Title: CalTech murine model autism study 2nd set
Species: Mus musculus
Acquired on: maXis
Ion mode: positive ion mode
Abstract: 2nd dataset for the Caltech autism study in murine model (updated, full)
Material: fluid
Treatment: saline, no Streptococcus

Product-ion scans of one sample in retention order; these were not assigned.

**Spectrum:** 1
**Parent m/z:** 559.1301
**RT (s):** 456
559.1307; 100
223.0620; 15
373.1003; 10
227.0456; 9
374.0977; 8
357.0639; 7
300.0687; 7
214.1338; 7
244.1498; 6
496.2159; 6
//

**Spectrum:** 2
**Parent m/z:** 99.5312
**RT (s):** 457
97.0092; 100
83.0822; 68
88.0048; 66
90.9493; 60
96.0095; 53
//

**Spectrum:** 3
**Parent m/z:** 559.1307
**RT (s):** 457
559.1287; 100
225.0436; 14
357.0707; 9
363.8706; 9
299.0812; 8
372.1013; 7
374.1084; 6
279.1213; 6
223.0672; 5
301.0656; 5
//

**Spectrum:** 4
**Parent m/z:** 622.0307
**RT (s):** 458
622.0306; 100
619.3531; 10
376.7626; 9
603.5269; 7
415.9698; 7
175.1442; 7
253.1857; 7
267.9333; 6
146.1125; 6
246.9225; 6
//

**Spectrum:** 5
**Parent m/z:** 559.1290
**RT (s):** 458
559.1307; 100
225.0381; 12
301.0674; 11
504.0843; 10
538.4934; 8
281.2642; 7
357.0665; 7
404.4457; 7
472.7653; 7
374.0936; 7
//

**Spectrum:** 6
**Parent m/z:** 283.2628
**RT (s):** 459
283.2607; 100
247.2437; 77
135.1159; 60
97.1027; 51
195.1812; 50
261.8912; 42
98.1054; 41
240.2659; 41
183.1883; 38
249.2461; 38
//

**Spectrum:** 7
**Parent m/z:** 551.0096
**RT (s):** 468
537.0048; 100
537.4880; 56
527.9836; 55
537.9993; 51
133.9699; 41
313.9026; 32
274.1483; 27
540.0160; 27
254.9276; 26
236.8881; 26
//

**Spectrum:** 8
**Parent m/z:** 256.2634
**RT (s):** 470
256.2631; 100
115.9625; 10
185.1243; 10
221.1089; 9
251.9113; 9
155.9715; 8
235.1634; 8
153.0023; 8
98.0953; 7
232.9869; 7
//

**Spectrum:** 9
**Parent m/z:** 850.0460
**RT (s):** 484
808.0004; 100
850.0443; 68
808.9993; 19
675.9769; 13
431.9453; 6
655.9720; 6
543.9568; 5
246.9223; 5
563.9827; 5
319.9307; 4
//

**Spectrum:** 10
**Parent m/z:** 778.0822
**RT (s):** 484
693.9927; 100
736.0499; 32
778.0880; 30
703.1252; 16
339.2837; 16
133.0869; 15
413.0704; 15
360.9264; 14
381.9492; 14
771.0626; 14
//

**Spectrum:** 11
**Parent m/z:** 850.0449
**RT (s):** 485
808.0006; 100
850.0501; 59
808.9979; 16
675.9619; 9
807.9140; 7
431.9426; 5
//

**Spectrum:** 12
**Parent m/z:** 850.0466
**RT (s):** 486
808.0018; 100
850.0436; 42
543.9630; 13
809.0047; 12
563.9799; 7
675.9763; 6
693.9813; 5
//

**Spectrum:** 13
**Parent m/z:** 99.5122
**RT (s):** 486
97.0091; 100
88.0048; 33
97.0242; 32
88.0225; 19
79.0180; 16
96.0095; 16
//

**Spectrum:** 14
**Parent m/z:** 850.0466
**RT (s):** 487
807.9987; 100
850.0533; 28
809.0010; 18
675.9755; 10
451.9534; 6
339.9463; 4
807.9122; 4
676.9841; 4
563.9600; 4
//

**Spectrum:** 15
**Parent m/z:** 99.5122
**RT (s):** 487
97.0079; 100
97.0294; 82
96.0089; 55
88.0268; 49
83.8848; 45
90.9468; 30
98.0089; 29
83.0805; 26
//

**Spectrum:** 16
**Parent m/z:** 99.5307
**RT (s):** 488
97.0099; 100
88.0189; 28
88.0041; 19
74.9320; 16
98.0102; 14
87.0015; 7
//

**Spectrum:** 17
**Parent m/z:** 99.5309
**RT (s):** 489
98.0052; 100
97.0092; 84
88.0021; 32
90.0018; 28
88.0220; 27
//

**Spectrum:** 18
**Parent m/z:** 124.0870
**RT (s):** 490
124.0872; 100
116.9721; 6
//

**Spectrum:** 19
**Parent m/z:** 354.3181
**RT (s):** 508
354.3195; 100
331.3022; 82
349.3119; 36
332.3182; 28
77.0047; 24
131.0852; 23
313.2956; 17
207.0195; 16
175.1177; 15
149.0992; 14
//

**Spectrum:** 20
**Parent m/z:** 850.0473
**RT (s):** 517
807.9984; 100
850.0515; 65
809.0120; 16
245.9384; 12
675.9784; 8
543.9623; 6
693.9883; 4
//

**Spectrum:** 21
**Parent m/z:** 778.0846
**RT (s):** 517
693.9962; 100
778.0939; 30
297.9340; 20
736.0182; 19
429.9340; 17
564.6509; 16
322.9424; 15
353.8323; 12
757.0861; 11
634.9315; 11
//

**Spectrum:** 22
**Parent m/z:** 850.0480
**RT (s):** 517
808.0023; 100
850.0500; 58
809.0036; 13
675.9748; 8
543.9579; 5
807.8713; 4
//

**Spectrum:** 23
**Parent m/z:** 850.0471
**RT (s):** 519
808.0042; 100
850.0518; 24
809.0005; 19
675.9755; 14
543.9641; 7
246.9236; 5
317.9419; 4
//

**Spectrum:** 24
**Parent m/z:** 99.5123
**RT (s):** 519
97.0102; 100
88.0054; 44
88.0219; 16
97.0358; 16
89.0017; 15
//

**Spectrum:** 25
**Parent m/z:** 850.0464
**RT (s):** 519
808.0014; 100
850.0493; 37
809.0137; 17
675.9728; 12
319.9307; 5
563.9665; 5
245.9364; 5
//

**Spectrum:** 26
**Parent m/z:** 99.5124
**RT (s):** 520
97.0100; 100
79.0213; 14
97.0308; 9
98.0068; 9
//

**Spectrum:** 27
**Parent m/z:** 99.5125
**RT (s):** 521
97.0103; 100
97.9976; 52
88.0035; 25
97.0318; 18
//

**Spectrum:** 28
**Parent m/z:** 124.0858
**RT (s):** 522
124.0858; 100
91.0281; 8
79.0178; 8
78.0322; 7
97.0528; 6
//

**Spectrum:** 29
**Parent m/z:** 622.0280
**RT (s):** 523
622.0278; 100
619.3607; 15
287.9496; 14
331.9518; 10
351.9611; 8
302.1933; 7
311.9469; 7
539.9944; 7
539.9441; 6
172.1006; 6
//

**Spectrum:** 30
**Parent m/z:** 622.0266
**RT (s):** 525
622.0295; 100
619.3783; 12
541.0120; 6
80.9456; 5
220.9988; 5
475.9768; 5
492.9814; 5
158.9587; 4
540.0005; 4
573.8301; 4
//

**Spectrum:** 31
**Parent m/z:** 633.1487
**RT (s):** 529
633.1456; 100
225.0422; 11
225.0614; 9
373.0995; 8
615.1620; 6
146.0253; 6
477.7433; 5
310.8625; 5
372.7668; 5
536.7216; 5
//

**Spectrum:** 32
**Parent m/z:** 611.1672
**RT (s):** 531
355.0694; 100
223.0616; 78
285.0107; 70
225.0513; 63
371.0974; 56
184.0696; 47
299.0604; 41
357.0751; 36
359.0293; 33
372.0983; 28
//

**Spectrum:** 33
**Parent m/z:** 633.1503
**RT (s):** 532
633.1505; 100
373.1022; 12
371.1005; 8
299.0611; 7
372.1005; 5
223.0655; 5
447.1194; 5
301.0614; 4
357.0695; 4
225.0433; 4
//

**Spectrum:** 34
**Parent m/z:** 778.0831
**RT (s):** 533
693.9888; 100
778.0795; 45
736.0413; 23
695.0059; 21
284.8171; 12
247.0092; 11
368.9408; 9
541.9673; 9
384.8275; 9
321.8528; 8
//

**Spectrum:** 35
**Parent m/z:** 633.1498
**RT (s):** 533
633.1506; 100
373.0983; 19
372.0979; 7
357.0645; 6
225.0495; 6
356.0717; 5
374.1006; 5
371.1007; 5
224.0657; 4
447.1234; 3
//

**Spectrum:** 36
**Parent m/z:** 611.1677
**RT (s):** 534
371.1024; 100
355.0678; 97
285.0137; 63
223.0653; 48
299.0563; 46
373.0977; 44
356.0735; 37
184.0750; 30
372.1018; 30
429.0887; 27
//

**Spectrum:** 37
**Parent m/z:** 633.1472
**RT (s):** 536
633.1496; 100
87.0458; 26
299.0647; 20
286.0114; 18
631.3801; 18
225.0669; 16
115.0789; 15
373.0887; 15
299.0987; 14
370.2518; 14
//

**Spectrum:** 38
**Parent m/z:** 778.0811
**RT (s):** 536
693.9885; 100
778.0862; 55
317.9378; 40
736.0275; 31
694.9993; 26
561.9540; 19
176.0009; 15
726.5932; 14
216.0664; 13
593.5539; 13
//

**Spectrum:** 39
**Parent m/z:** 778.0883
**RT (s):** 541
693.9866; 100
778.0939; 23
736.0324; 18
561.9511; 12
696.0205; 11
129.0491; 11
250.2164; 11
366.9646; 10
184.0801; 10
385.7735; 10
//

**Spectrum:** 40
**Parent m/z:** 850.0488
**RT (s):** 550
808.0023; 100
850.0483; 28
808.9942; 22
563.9639; 8
655.9801; 5
676.9752; 5
675.9741; 5
319.9222; 4
//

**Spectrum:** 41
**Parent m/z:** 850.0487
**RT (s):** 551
808.0017; 100
850.0526; 63
809.0065; 14
563.9683; 10
675.9778; 9
431.9499; 6
319.9322; 5
805.5193; 5
543.9573; 4
245.9471; 4
//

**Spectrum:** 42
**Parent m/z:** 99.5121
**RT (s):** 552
97.0091; 100
97.0279; 29
88.0051; 18
78.9985; 16
96.0096; 13
74.9348; 11
//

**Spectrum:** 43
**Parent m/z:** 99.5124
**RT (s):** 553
97.0086; 100
88.0023; 31
88.0212; 30
89.0027; 11
//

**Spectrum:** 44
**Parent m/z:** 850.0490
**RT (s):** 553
808.0001; 100
850.0416; 46
809.0020; 16
675.9727; 11
543.9572; 5
676.9885; 4
//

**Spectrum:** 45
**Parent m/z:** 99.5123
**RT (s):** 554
97.0102; 100
89.0029; 61
88.0042; 47
88.0220; 37
98.0064; 33
96.0106; 32
92.9496; 31
96.9944; 27
//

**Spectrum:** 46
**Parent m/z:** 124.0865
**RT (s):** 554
124.0859; 100
123.0523; 25
124.0378; 22
123.0852; 6
//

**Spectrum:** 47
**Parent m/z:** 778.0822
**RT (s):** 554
693.9928; 100
778.0839; 42
736.0421; 25
695.0008; 19
124.9998; 13
347.7850; 13
357.1430; 13
490.6681; 13
665.9537; 13
448.0038; 12
//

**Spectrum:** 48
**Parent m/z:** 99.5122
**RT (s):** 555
97.0107; 100
88.0039; 60
98.0054; 25
88.0226; 24
96.0089; 22
87.0043; 17
//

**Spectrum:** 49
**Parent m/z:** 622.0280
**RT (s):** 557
622.0289; 100
619.3699; 13
177.1187; 8
316.9448; 6
539.9977; 6
346.7894; 6
436.9051; 6
620.3635; 6
176.1364; 5
293.7091; 5
//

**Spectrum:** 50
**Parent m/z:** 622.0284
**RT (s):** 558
622.0264; 100
540.0096; 15
619.3892; 14
157.1241; 9
291.9534; 8
117.0932; 7
485.9691; 7
358.3347; 7
415.9720; 7
475.9878; 6
//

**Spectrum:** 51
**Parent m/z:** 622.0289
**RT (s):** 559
622.0284; 100
619.3624; 24
206.1503; 12
554.6176; 10
186.9711; 10
206.9762; 8
293.7107; 7
186.9492; 7
477.9887; 7
543.5489; 7
//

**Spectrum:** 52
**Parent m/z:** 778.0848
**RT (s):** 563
693.9926; 100
778.0829; 48
736.0292; 37
225.9356; 27
694.9935; 25
737.0331; 23
243.9358; 20
449.9641; 18
657.7746; 17
695.6682; 16
//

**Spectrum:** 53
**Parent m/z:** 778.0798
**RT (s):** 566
694.0018; 100
778.0885; 44
561.9619; 32
184.0801; 26
372.7486; 25
184.8898; 24
409.9676; 19
736.0566; 18
364.2456; 17
374.2458; 16
//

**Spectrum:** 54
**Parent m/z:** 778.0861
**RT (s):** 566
693.9904; 100
736.0349; 22
561.9664; 20
184.0759; 16
140.0684; 10
541.9622; 10
429.9551; 9
430.6951; 8
284.2957; 8
350.9710; 7
//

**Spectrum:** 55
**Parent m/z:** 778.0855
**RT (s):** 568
693.9978; 100
736.0317; 47
778.0843; 31
184.0757; 27
694.9976; 16
737.0400; 14
337.9406; 12
282.1947; 12
758.4490; 12
265.0181; 11
//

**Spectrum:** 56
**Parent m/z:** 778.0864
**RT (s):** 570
693.9966; 100
778.0865; 28
736.0382; 26
175.1305; 14
440.2255; 12
741.7779; 11
117.0898; 10
157.1300; 10
745.5336; 10
224.0846; 10
//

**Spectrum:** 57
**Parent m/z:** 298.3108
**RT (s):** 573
298.3077; 100
293.8649; 12
222.8207; 11
246.0511; 11
131.9952; 10
184.8732; 10
254.9553; 10
194.8734; 9
279.2315; 8
187.1110; 8
//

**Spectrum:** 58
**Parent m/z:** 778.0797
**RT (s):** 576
693.9913; 100
117.0898; 56
778.0829; 39
273.1812; 25
175.1361; 18
694.9916; 18
186.1231; 17
216.1525; 16
233.1695; 14
735.9968; 13
//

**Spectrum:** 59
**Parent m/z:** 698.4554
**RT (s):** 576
698.4490; 100
695.9689; 22
696.4777; 20
87.0425; 15
696.0218; 6
403.3483; 5
696.6803; 4
346.2366; 4
517.2374; 4
599.5127; 3
//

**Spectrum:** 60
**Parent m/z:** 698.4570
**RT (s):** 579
698.4517; 100
695.9722; 27
696.4739; 16
87.0431; 6
184.0739; 6
696.3569; 4
224.1566; 3
678.8810; 3
145.0835; 3
182.0779; 3
//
